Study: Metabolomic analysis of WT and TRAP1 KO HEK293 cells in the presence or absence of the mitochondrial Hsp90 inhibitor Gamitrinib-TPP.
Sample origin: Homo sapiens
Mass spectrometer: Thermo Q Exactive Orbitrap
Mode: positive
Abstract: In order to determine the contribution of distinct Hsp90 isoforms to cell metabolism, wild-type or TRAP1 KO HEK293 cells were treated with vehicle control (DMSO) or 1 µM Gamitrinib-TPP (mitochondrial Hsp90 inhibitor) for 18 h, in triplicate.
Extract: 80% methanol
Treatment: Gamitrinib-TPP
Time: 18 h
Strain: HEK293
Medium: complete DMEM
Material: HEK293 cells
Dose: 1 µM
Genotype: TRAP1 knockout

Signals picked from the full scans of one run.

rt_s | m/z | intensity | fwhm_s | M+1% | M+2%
743 | 216.067 | 1.7e4 | 10 | - | -
744 | 645.146 | 1.8e5 | 11 | 16 | -
744 | 483.045 | 1.5e5 | 13 | 15 | -
744 | 465.110 | 1.3e5 | 11 | - | -
744 | 467.043 | 1.0e5 | 17 | - | -
744 | 178.053 | 7.1e4 | 16 | - | -
744 | 158.045 | 5.0e4 | 14 | - | -
744 | 856.180 | 4.6e4 | 10 | - | -
744 | 667.128 | 4.0e4 | 10 | - | -
744 | 889.113 | 3.8e4 | 10 | - | -
744 | 681.179 | 3.6e4 | 11 | - | -
744 | 284.079 | 2.9e4 | 39 | - | -
744 | 242.284 | 2.8e4 | 109 | - | -
744 | 247.047 | 2.4e4 | 21 | - | -
744 | 177.059 | 2.1e4 | 9 | - | -
745 | 202.180 | 1.7e5 | 498 | 13 | -
745 | 343.112 | 1.3e5 | 9 | - | -
745 | 190.107 | 1.2e5 | 112 | - | -
745 | 224.073 | 7.4e4 | 15 | - | -
745 | 275.051 | 7.2e4 | 13 | - | -
745 | 223.063 | 6.9e4 | 16 | - | -
745 | 195.123 | 6.2e4 | 437 | - | -
745 | 239.031 | 4.9e4 | 14 | - | -
745 | 165.006 | 4.8e4 | 12 | - | -
745 | 231.988 | 4.4e4 | 16 | - | -
745 | 263.049 | 4.1e4 | 9 | - | -
745 | 367.997 | 3.7e4 | 5 | - | -
745 | 750.623 | 3.7e4 | 6 | - | -
745 | 661.612 | 3.6e4 | 7 | - | -
745 | 650.621 | 3.6e4 | 10 | - | -
745 | 756.139 | 2.9e4 | 7 | - | -
745 | 70.456 | 2.9e4 | 6 | - | -
745 | 878.163 | 2.9e4 | 10 | - | -
745 | 307.091 | 2.7e4 | 5 | - | -
745 | 519.179 | 2.5e4 | 12 | - | -
745 | 698.052 | 2.3e4 | 12 | - | -
745 | 322.016 | 2.2e4 | 9 | - | -
745 | 316.065 | 2.0e4 | 10 | - | -
746 | 325.102 | 1.9e5 | 11 | - | -
746 | 867.132 | 1.8e5 | 11 | 22 | -
